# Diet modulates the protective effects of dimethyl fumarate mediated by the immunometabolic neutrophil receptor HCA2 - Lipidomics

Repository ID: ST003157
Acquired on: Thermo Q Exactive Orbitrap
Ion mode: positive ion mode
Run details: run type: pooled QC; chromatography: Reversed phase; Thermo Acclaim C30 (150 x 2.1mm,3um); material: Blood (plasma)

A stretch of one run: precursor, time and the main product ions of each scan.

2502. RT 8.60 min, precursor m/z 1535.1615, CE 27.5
Product m/z | 125.0004 | 146.9823 | 184.0741 | 545.4530 | 645.4901 | 646.4896 | 669.4418 | 769.4724 | 770.4868
Abund | 4 | 9 | 100 | 2 | 6 | 7 | 2 | 3 | 4

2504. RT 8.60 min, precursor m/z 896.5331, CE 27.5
Product m/z | 86.0968 | 91.9516 | 135.8393 | 146.9823 | 266.0297 | 442.6691 | 513.2413 | 623.5041 | 645.4880 | 769.4832 | 828.5472
Abund | 27 | 18 | 3 | 41 | 3 | 3 | 4 | 10 | 100 | 30 | 10

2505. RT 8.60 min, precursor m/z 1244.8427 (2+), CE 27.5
Product m/z | 198.0879 | 218.5980 | 313.9445 | 623.5078 | 645.4892 | 646.4901 | 649.5205 | 671.5043 | 672.5056 | 739.1578 | 769.4830 | 770.4919 | 795.5001 | 796.5004 | 828.5555 | 829.5598 | 854.5704 | 855.5806
Abund | 3 | 3 | 3 | 14 | 100 | 27 | 8 | 57 | 21 | 5 | 44 | 14 | 27 | 7 | 49 | 14 | 23 | 11

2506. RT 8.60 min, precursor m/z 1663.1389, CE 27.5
Product m/z | 146.9822 | 180.0573 | 184.0739 | 198.0893 | 278.7125 | 387.2703 | 432.5883 | 616.7059 | 644.9765 | 645.4904 | 646.4886 | 647.5002 | 648.5128 | 649.5215 | 671.5021 | 672.5070 | 673.5089 | 674.5134 | 769.4757 | 770.4859 | 771.4795 | 795.4985 | 796.5042 | 814.6070 | 829.5627 | 830.5659 | 968.2907 | 985.5052
Abund | 69 | 6 | 94 | 12 | 9 | 8 | 10 | 10 | 12 | 48 | 87 | 51 | 17 | 12 | 90 | 100 | 39 | 15 | 33 | 18 | 13 | 22 | 14 | 12 | 14 | 14 | 11 | 13

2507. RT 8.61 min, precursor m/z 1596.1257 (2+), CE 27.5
Product m/z | 258.7890 | 388.3865 | 542.4921 | 572.9166 | 577.5694 | 645.4882 | 646.4935 | 666.4860 | 667.4951 | 671.5039 | 672.5132 | 725.5591 | 726.5651 | 769.4799 | 770.4868 | 795.4938 | 828.5557 | 829.5620 | 854.5710 | 1070.3910
Abund | 8 | 9 | 55 | 11 | 14 | 100 | 28 | 81 | 15 | 68 | 17 | 47 | 15 | 53 | 21 | 24 | 59 | 17 | 39 | 13

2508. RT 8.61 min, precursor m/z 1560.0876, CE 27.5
Product m/z | 146.9824 | 184.0740 | 198.0893 | 523.4777 | 542.4976 | 543.4979 | 544.5079 | 545.4590 | 549.4857 | 571.4742 | 623.5007 | 645.4847 | 646.4922 | 666.4857 | 667.4971 | 669.4493 | 671.5035 | 672.5189 | 695.4649 | 728.5267 | 754.5372 | 769.4871 | 795.4977 | 828.5596 | 854.5698 | 1132.1776 | 1254.0657 | 1257.4982
Abund | 88 | 34 | 19 | 31 | 32 | 18 | 16 | 46 | 14 | 37 | 15 | 59 | 12 | 34 | 16 | 23 | 100 | 17 | 30 | 37 | 15 | 20 | 34 | 17 | 29 | 14 | 17 | 13

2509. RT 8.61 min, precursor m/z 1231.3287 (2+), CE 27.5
Product m/z | 189.4139 | 198.7542 | 238.0146 | 242.5891 | 265.3308 | 352.2131 | 421.9388 | 504.6617 | 577.5701 | 623.5049 | 645.4880 | 646.4888 | 671.5111 | 701.5587 | 769.4802 | 770.4879 | 828.5520 | 829.5583 | 1456.4061 | 1670.0436
Abund | 3 | 3 | 3 | 3 | 4 | 4 | 4 | 4 | 4 | 8 | 100 | 30 | 5 | 9 | 53 | 17 | 40 | 14 | 5 | 5

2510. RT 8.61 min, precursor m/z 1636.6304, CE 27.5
Product m/z | 146.9824 | 184.0739 | 198.0903 | 321.4924 | 334.4546 | 517.8651 | 520.1813 | 550.3286 | 621.4911 | 623.5086 | 624.5118 | 645.4881 | 646.4916 | 647.4957 | 671.5082 | 672.5129 | 701.5497 | 702.5678 | 745.4805 | 769.4816 | 770.4832 | 771.4902 | 795.4996 | 828.5568 | 829.5660 | 830.5644 | 856.2056 | 1522.0222
Abund | 45 | 40 | 10 | 3 | 3 | 3 | 4 | 4 | 11 | 10 | 11 | 97 | 100 | 48 | 23 | 7 | 5 | 4 | 5 | 32 | 37 | 16 | 8 | 10 | 22 | 10 | 4 | 4

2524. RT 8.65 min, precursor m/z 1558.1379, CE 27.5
Product m/z | 120.8485 | 139.0219 | 146.9818 | 184.0739 | 285.0839 | 358.6974 | 542.4937 | 543.4966 | 569.5047 | 577.5678 | 666.4861 | 667.4935 | 671.5029 | 672.5055 | 701.5575 | 725.5588 | 726.5708
Abund | 8 | 11 | 44 | 29 | 11 | 14 | 100 | 52 | 16 | 34 | 89 | 45 | 59 | 57 | 46 | 37 | 18

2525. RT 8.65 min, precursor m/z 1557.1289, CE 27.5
Product m/z | 135.0162 | 146.9817 | 156.1334 | 180.3972 | 184.0734 | 227.5142 | 260.7816 | 420.2788 | 542.4940 | 577.5666 | 645.4818 | 666.4850 | 671.1486 | 671.5070 | 725.5627 | 795.4958 | 854.5686 | 957.7453 | 1495.7681
Abund | 5 | 20 | 5 | 5 | 19 | 6 | 6 | 9 | 100 | 11 | 10 | 67 | 8 | 40 | 15 | 20 | 25 | 8 | 10

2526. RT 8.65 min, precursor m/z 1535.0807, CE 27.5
Product m/z | 125.0004 | 146.9824 | 184.0740 | 198.0899 | 523.4767 | 524.4838 | 542.4955 | 545.4560 | 546.4548 | 577.5637 | 623.5118 | 645.4884 | 646.4927 | 667.4922 | 669.4442 | 728.5130 | 729.5250 | 769.4801 | 770.4726
Abund | 4 | 16 | 100 | 3 | 3 | 2 | 3 | 7 | 3 | 3 | 2 | 10 | 9 | 2 | 5 | 4 | 2 | 4 | 5

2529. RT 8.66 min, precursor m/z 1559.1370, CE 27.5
Product m/z | 115.5922 | 117.6654 | 121.4380 | 146.9821 | 162.8085 | 184.0740 | 228.1794 | 329.3654 | 348.7992 | 397.6848 | 406.1613 | 542.4966 | 543.4996 | 566.7806 | 577.5724 | 578.5714 | 647.5272 | 666.4925 | 667.4940 | 671.5135 | 672.5148 | 701.5615 | 796.5009 | 875.5986 | 895.5829
Abund | 18 | 16 | 17 | 91 | 21 | 93 | 25 | 31 | 30 | 36 | 35 | 100 | 100 | 38 | 93 | 44 | 33 | 85 | 40 | 85 | 65 | 61 | 41 | 43 | 40

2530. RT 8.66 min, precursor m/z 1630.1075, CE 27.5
Product m/z | 124.9999 | 146.9825 | 184.0739 | 185.0766 | 221.4258 | 247.0771 | 320.4972 | 512.4600 | 645.4964 | 671.5071 | 672.5211 | 682.4846 | 949.6507 | 1264.5989 | 1305.5886
Abund | 4 | 17 | 100 | 6 | 4 | 5 | 5 | 8 | 16 | 9 | 8 | 6 | 7 | 7 | 8

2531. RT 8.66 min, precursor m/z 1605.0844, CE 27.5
Product m/z | 122.6696 | 146.9823 | 165.6734 | 170.1145 | 184.0741 | 185.0771 | 199.5406 | 342.7067 | 352.8672 | 428.1837 | 542.4924 | 577.5671 | 645.4891 | 646.4932 | 775.3691 | 826.5026 | 1038.9862
Abund | 3 | 10 | 4 | 4 | 100 | 6 | 4 | 4 | 6 | 5 | 8 | 6 | 12 | 9 | 6 | 6 | 7

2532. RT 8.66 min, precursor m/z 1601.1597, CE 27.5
Product m/z | 146.9818 | 162.6031 | 184.0740 | 201.0691 | 207.3636 | 218.2710 | 218.7929 | 577.5676 | 578.5663 | 645.4908 | 646.4930 | 701.5615 | 760.6290 | 930.6702 | 1326.3182
Abund | 24 | 6 | 100 | 7 | 7 | 7 | 8 | 30 | 11 | 35 | 15 | 17 | 10 | 10 | 11

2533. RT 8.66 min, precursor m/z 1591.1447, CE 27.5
Product m/z | 126.8243 | 134.3922 | 146.9821 | 184.0739 | 185.0770 | 369.8855 | 432.4616 | 577.5639 | 614.4014 | 645.4908 | 671.5063 | 700.5526 | 701.5559 | 1323.0619
Abund | 4 | 5 | 14 | 100 | 11 | 6 | 7 | 9 | 7 | 11 | 9 | 9 | 12 | 9

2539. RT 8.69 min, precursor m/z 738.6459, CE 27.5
Product m/z | 86.0968 | 184.0741
Abund | 4 | 100

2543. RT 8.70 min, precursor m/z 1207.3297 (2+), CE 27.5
Product m/z | 186.9527 | 248.1499 | 284.4560 | 341.1208 | 456.4289 | 571.4677 | 577.5662 | 645.4872 | 646.4921 | 671.5063 | 695.4659 | 701.5672 | 754.5361 | 769.4848 | 790.9575 | 795.5001 | 854.5687 | 1605.8186 | 1984.5442 | 2068.6140
Abund | 12 | 13 | 12 | 16 | 16 | 29 | 23 | 72 | 17 | 100 | 33 | 22 | 51 | 35 | 17 | 44 | 34 | 22 | 22 | 23

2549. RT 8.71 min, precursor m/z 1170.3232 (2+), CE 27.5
Product m/z | 161.9426 | 162.4073 | 176.7032 | 193.1732 | 212.2946 | 212.7736 | 232.0414 | 239.9139 | 549.4935 | 571.4722 | 645.4934 | 671.5057 | 695.4681 | 754.5379 | 854.5800 | 1126.6041 | 1213.3091 | 1636.9302
Abund | 17 | 18 | 18 | 16 | 20 | 19 | 21 | 20 | 30 | 80 | 34 | 92 | 90 | 100 | 31 | 31 | 33 | 37

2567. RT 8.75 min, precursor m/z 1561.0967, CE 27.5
Product m/z | 146.9823 | 184.0743 | 193.7194 | 198.0895 | 250.6230 | 302.7733 | 477.2506 | 480.0899 | 549.4893 | 571.4720 | 572.4757 | 577.5684 | 621.4962 | 645.4891 | 646.4923 | 656.9449 | 672.5093 | 695.4625 | 696.4704 | 701.5532 | 702.5522 | 754.5328 | 755.5457 | 769.4814 | 770.4845 | 828.5633 | 829.5609
Abund | 98 | 51 | 7 | 18 | 9 | 8 | 8 | 9 | 27 | 70 | 46 | 15 | 18 | 100 | 62 | 10 | 14 | 43 | 25 | 12 | 10 | 44 | 29 | 41 | 30 | 24 | 19

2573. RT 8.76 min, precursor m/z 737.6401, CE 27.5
Product m/z | 86.0967 | 91.9525 | 184.0742
Abund | 4 | 2 | 100

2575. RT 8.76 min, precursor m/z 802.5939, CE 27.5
Product m/z | 86.0967 | 91.9528 | 184.0742 | 619.4657
Abund | 4 | 11 | 100 | 3

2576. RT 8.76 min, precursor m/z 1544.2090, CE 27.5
Product m/z | 110.5158 | 111.0925 | 124.9996 | 125.2596 | 144.4523 | 146.9820 | 153.3045 | 182.9891 | 184.0740 | 185.0771 | 186.0775 | 186.4921 | 206.4869 | 235.1459 | 571.4780 | 577.5682 | 578.5724 | 621.4919 | 622.4929 | 701.5594 | 702.5695 | 1005.1559
Abund | 3 | 4 | 4 | 3 | 3 | 14 | 4 | 4 | 100 | 7 | 5 | 5 | 5 | 5 | 11 | 14 | 14 | 11 | 11 | 9 | 18 | 7

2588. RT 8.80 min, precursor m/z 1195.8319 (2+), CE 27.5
Product m/z | 313.2751 | 489.2414 | 599.5052 | 600.5121 | 621.4880 | 622.4915 | 745.3475 | 745.4814 | 746.4832 | 804.4073 | 804.5545 | 805.5583
Abund | 4 | 4 | 8 | 3 | 100 | 31 | 2 | 43 | 15 | 2 | 45 | 12

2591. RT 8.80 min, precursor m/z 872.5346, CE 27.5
Product m/z | 86.0967 | 91.9507 | 127.0131 | 146.9826 | 268.8747 | 508.5499 | 534.4675 | 566.1388 | 621.4883 | 745.4751 | 804.5419
Abund | 29 | 76 | 8 | 55 | 9 | 10 | 11 | 10 | 100 | 20 | 14

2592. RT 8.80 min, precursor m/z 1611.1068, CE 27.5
Product m/z | 139.1622 | 146.7222 | 146.9819 | 184.0731 | 194.6244 | 239.2516 | 621.4883 | 622.4901 | 645.4932 | 646.4892 | 1010.4053
Abund | 21 | 26 | 66 | 87 | 26 | 28 | 100 | 71 | 52 | 55 | 41

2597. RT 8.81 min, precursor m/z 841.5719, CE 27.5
Product m/z | 91.9491 | 91.9550 | 150.9247 | 155.0555 | 184.0747 | 227.7918 | 253.7233 | 402.7431 | 456.0319
Abund | 100 | 85 | 39 | 46 | 86 | 46 | 47 | 46 | 47

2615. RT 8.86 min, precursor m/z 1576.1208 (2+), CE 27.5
Product m/z | 313.2751 | 478.3329 | 489.2365 | 526.3303 | 527.3380 | 599.5055 | 600.5048 | 621.4879 | 622.4913 | 623.4955 | 691.2737 | 745.4810 | 746.4850 | 747.4942 | 782.5724 | 783.5763 | 794.5729 | 796.5763 | 797.5930 | 804.5541 | 805.5569 | 806.5676 | 1184.8453 | 1564.1412 | 1565.1385 | 1587.1538
Abund | 6 | 7 | 2 | 17 | 4 | 8 | 4 | 100 | 41 | 7 | 2 | 62 | 30 | 4 | 34 | 15 | 2 | 4 | 4 | 70 | 38 | 5 | 5 | 3 | 4 | 2

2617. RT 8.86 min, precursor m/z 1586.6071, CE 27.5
Product m/z | 146.9823 | 198.0897 | 313.2749 | 489.2386 | 599.5064 | 621.4879 | 622.4905 | 745.4810 | 746.4835 | 804.5551 | 805.5558
Abund | 18 | 5 | 5 | 3 | 8 | 100 | 14 | 34 | 6 | 23 | 4

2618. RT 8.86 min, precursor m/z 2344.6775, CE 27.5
Product m/z | 184.0740 | 185.0771 | 198.0897 | 228.4382 | 244.1066 | 281.1454 | 312.4828 | 313.2744 | 461.5749 | 489.2401 | 571.4747 | 572.4780 | 597.4892 | 599.5068 | 600.5139 | 621.4877 | 621.5872 | 622.4913 | 623.4938 | 695.4639 | 745.4795 | 746.4829 | 747.4990 | 754.5416 | 804.5537 | 805.5555 | 806.5611 | 2093.2141
Abund | 57 | 4 | 15 | 3 | 2 | 3 | 3 | 7 | 3 | 5 | 13 | 5 | 3 | 9 | 4 | 100 | 6 | 51 | 7 | 7 | 47 | 21 | 5 | 9 | 50 | 21 | 4 | 5

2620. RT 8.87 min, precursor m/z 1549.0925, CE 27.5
Product m/z | 124.9998 | 184.0740 | 185.0773 | 186.0785 | 621.4832 | 991.1920
Abund | 4 | 100 | 11 | 4 | 3 | 2

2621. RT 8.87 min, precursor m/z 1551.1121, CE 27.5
Product m/z | 125.0000 | 146.9820 | 184.0740 | 185.0771 | 198.0890 | 279.7950 | 362.4139 | 405.9595 | 489.9592 | 507.4353 | 507.5040 | 621.4850 | 622.4938 | 649.6245 | 745.4868 | 753.4823 | 804.5355 | 1110.5500
Abund | 3 | 5 | 100 | 7 | 2 | 2 | 2 | 2 | 3 | 4 | 4 | 12 | 6 | 3 | 4 | 3 | 4 | 3

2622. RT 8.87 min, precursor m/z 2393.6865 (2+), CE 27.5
Product m/z | 356.3026 | 382.4780 | 514.8705 | 590.4276 | 621.4865 | 622.4918 | 745.4831 | 804.5551 | 805.5502 | 830.5697 | 1030.0686 | 1105.1210 | 1453.9358 | 1994.1108 | 2273.4045 | 2291.5625 | 2606.9768 | 4235.7393
Abund | 18 | 15 | 16 | 16 | 79 | 21 | 56 | 100 | 22 | 22 | 19 | 19 | 23 | 28 | 22 | 32 | 23 | 25

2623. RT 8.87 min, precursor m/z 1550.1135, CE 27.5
Product m/z | 124.9998 | 146.9821 | 184.0740 | 185.0771 | 186.0784 | 200.2910 | 219.8213 | 226.1528 | 384.8938 | 621.4919 | 622.4901 | 745.4947 | 1016.2459 | 1065.5629 | 1402.0592
Abund | 4 | 3 | 100 | 8 | 3 | 3 | 2 | 2 | 3 | 10 | 4 | 4 | 3 | 4 | 4

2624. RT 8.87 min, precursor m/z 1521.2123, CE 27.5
Product m/z | 105.0004 | 144.3854 | 184.0739 | 185.0774 | 252.8537 | 1081.5288 | 1148.8724 | 1383.5280
Abund | 3 | 4 | 100 | 5 | 4 | 4 | 4 | 4

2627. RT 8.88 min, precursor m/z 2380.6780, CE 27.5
Product m/z | 169.0450 | 184.0739 | 198.0894 | 309.0373 | 373.7323 | 478.3300 | 526.3320 | 621.4890 | 622.4935 | 647.4932 | 665.5123 | 745.4786 | 804.5552 | 805.5534 | 2113.4768
Abund | 8 | 79 | 10 | 10 | 11 | 10 | 15 | 100 | 23 | 12 | 11 | 43 | 40 | 12 | 16

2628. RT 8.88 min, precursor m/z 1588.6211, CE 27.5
Product m/z | 125.0005 | 146.9824 | 184.0741 | 198.0899 | 599.5135 | 600.5152 | 621.4877 | 622.4915 | 623.4948 | 647.5092 | 745.4785 | 746.4830 | 747.4910 | 804.5536 | 805.5548 | 806.5639
Abund | 3 | 11 | 100 | 4 | 2 | 2 | 23 | 23 | 10 | 2 | 8 | 8 | 5 | 6 | 6 | 5

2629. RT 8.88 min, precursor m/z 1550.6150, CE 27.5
Product m/z | 125.0002 | 146.9826 | 184.0740 | 185.0777 | 621.4936 | 622.4927 | 745.4914 | 804.5471 | 862.2718 | 1028.7158
Abund | 3 | 4 | 100 | 5 | 7 | 4 | 3 | 5 | 2 | 2

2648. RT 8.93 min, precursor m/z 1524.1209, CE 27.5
Product m/z | 125.0002 | 184.0741 | 782.5731
Abund | 3 | 100 | 2

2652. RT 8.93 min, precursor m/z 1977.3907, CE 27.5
Product m/z | 146.9824 | 184.0738 | 198.0905 | 236.7704 | 313.2750 | 478.3315 | 490.8422 | 526.3351 | 527.3452 | 599.5091 | 600.5127 | 621.4875 | 622.4919 | 745.4802 | 746.4866 | 804.5546 | 805.5612 | 814.5552 | 1448.5176 | 1789.4565
Abund | 16 | 16 | 9 | 2 | 5 | 3 | 2 | 2 | 3 | 9 | 3 | 100 | 14 | 38 | 8 | 36 | 7 | 2 | 3 | 2

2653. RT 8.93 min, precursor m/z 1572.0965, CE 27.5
Product m/z | 124.9999 | 184.0741 | 647.5035 | 782.5723
Abund | 3 | 100 | 6 | 3

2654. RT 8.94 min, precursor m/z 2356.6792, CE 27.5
Product m/z | 171.7629 | 178.0139 | 184.0741 | 185.0769 | 192.1006 | 198.0897 | 242.1584 | 360.7040 | 492.3037 | 599.5044 | 606.4988 | 621.4889 | 622.4913 | 630.1948 | 647.5058 | 745.4813 | 746.4873 | 771.4896 | 782.5795 | 804.5537 | 805.5559
Abund | 2 | 3 | 100 | 5 | 3 | 7 | 4 | 4 | 4 | 7 | 4 | 76 | 23 | 5 | 8 | 31 | 7 | 5 | 9 | 33 | 13

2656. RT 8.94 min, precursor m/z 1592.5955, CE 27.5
Product m/z | 125.0004 | 184.0742 | 185.0776 | 186.0785
Abund | 3 | 100 | 11 | 2

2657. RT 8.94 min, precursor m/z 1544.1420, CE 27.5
Product m/z | 125.0007 | 159.0725 | 175.8534 | 184.0741 | 185.0773 | 186.0791 | 232.9282 | 276.9008 | 489.2926 | 963.0021
Abund | 4 | 2 | 2 | 100 | 19 | 8 | 3 | 3 | 4 | 4

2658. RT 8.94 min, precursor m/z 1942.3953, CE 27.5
Product m/z | 146.7045 | 146.9820 | 184.0741 | 185.0784 | 198.0904 | 217.5094 | 228.4095 | 412.3965 | 453.6067 | 499.4897 | 609.7935 | 621.4872 | 622.4960 | 745.4859 | 746.4801 | 761.4879 | 804.5511 | 1318.5773
Abund | 4 | 6 | 100 | 4 | 6 | 4 | 4 | 5 | 5 | 5 | 5 | 23 | 11 | 9 | 6 | 6 | 8 | 7

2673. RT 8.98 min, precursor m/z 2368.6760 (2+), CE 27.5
Product m/z | 507.6000 | 544.4377 | 599.5059 | 621.4885 | 621.5845 | 622.4920 | 647.5032 | 745.4791 | 746.4838 | 754.5192 | 771.4978 | 782.5743 | 804.5546 | 805.5627 | 830.5713 | 831.5806 | 1153.2249 | 1586.1134 | 2476.1309 | 2574.3945 | 3015.8533 | 3264.5081 | 3285.7251
Abund | 4 | 3 | 5 | 100 | 7 | 17 | 7 | 59 | 17 | 4 | 5 | 8 | 100 | 22 | 10 | 6 | 4 | 6 | 5 | 6 | 6 | 5 | 5

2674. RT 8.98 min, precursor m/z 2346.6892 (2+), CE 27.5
Product m/z | 560.6214 | 597.4908 | 621.4872 | 622.4901 | 660.3384 | 686.1863 | 745.4827 | 746.4891 | 754.5477 | 771.5058 | 780.5551 | 782.5701 | 783.5790 | 804.5542 | 805.5532 | 830.5737 | 890.3574 | 934.5137 | 1392.9124 | 1782.3547 | 2777.4058
Abund | 11 | 15 | 65 | 30 | 12 | 12 | 34 | 28 | 13 | 16 | 18 | 100 | 18 | 58 | 39 | 15 | 14 | 13 | 13 | 17 | 16

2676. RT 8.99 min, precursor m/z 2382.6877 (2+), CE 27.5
Product m/z | 489.2410 | 507.6920 | 597.4865 | 599.5093 | 621.4878 | 622.4911 | 623.4949 | 647.5032 | 647.6030 | 648.5118 | 649.5093 | 745.4809 | 746.4813 | 747.4944 | 771.4973 | 772.5050 | 780.5535 | 796.5959 | 804.5543 | 805.5590 | 806.5636 | 830.5703 | 831.5684 | 1586.1171 | 1587.1068 | 1588.0798 | 1612.1145 | 4487.5640
Abund | 3 | 3 | 6 | 6 | 100 | 33 | 4 | 31 | 3 | 8 | 4 | 70 | 26 | 6 | 22 | 8 | 6 | 5 | 98 | 40 | 8 | 28 | 11 | 5 | 5 | 3 | 4 | 4

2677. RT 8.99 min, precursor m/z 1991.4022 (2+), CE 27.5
Product m/z | 313.2740 | 489.2420 | 597.4851 | 599.5032 | 600.5135 | 621.4877 | 622.4910 | 623.4955 | 625.5247 | 647.5025 | 648.5051 | 721.4859 | 745.3457 | 745.4805 | 746.4839 | 747.4908 | 771.4959 | 772.4967 | 780.5612 | 796.5808 | 804.5546 | 805.5572 | 806.5622 | 830.5692 | 831.5706 | 832.5753 | 1587.1077 | 1588.1346
Abund | 4 | 5 | 4 | 8 | 2 | 100 | 36 | 3 | 3 | 38 | 10 | 4 | 3 | 65 | 27 | 4 | 19 | 9 | 4 | 3 | 85 | 39 | 6 | 30 | 12 | 3 | 3 | 4

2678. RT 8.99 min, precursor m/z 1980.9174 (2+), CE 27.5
Product m/z | 526.3281 | 597.4911 | 599.5024 | 621.4884 | 622.4901 | 623.4971 | 647.5024 | 648.5052 | 649.5150 | 721.4771 | 722.4850 | 745.4805 | 746.4827 | 747.4918 | 771.5005 | 772.5085 | 780.5570 | 781.5635 | 782.5748 | 783.5732 | 804.5543 | 805.5580 | 806.5638 | 808.5869 | 809.5954 | 830.5684 | 831.5725 | 1588.1069
Abund | 7 | 11 | 6 | 100 | 54 | 12 | 45 | 21 | 6 | 8 | 5 | 67 | 34 | 8 | 22 | 10 | 15 | 7 | 42 | 16 | 81 | 52 | 14 | 21 | 7 | 39 | 29 | 6

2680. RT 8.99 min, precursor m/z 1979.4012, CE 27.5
Product m/z | 146.9823 | 184.0740 | 198.0893 | 313.2749 | 489.2417 | 507.3593 | 597.4941 | 598.4914 | 599.5063 | 600.5087 | 621.4878 | 622.4902 | 623.4980 | 647.5046 | 648.5062 | 721.4849 | 745.4801 | 746.4862 | 771.4969 | 772.4982 | 780.5529 | 781.5583 | 782.5729 | 804.5539 | 805.5569 | 806.5566 | 830.5677 | 831.5751
Abund | 28 | 70 | 16 | 6 | 4 | 5 | 16 | 5 | 8 | 4 | 100 | 43 | 7 | 33 | 13 | 7 | 45 | 17 | 13 | 5 | 6 | 4 | 5 | 38 | 19 | 5 | 14 | 5
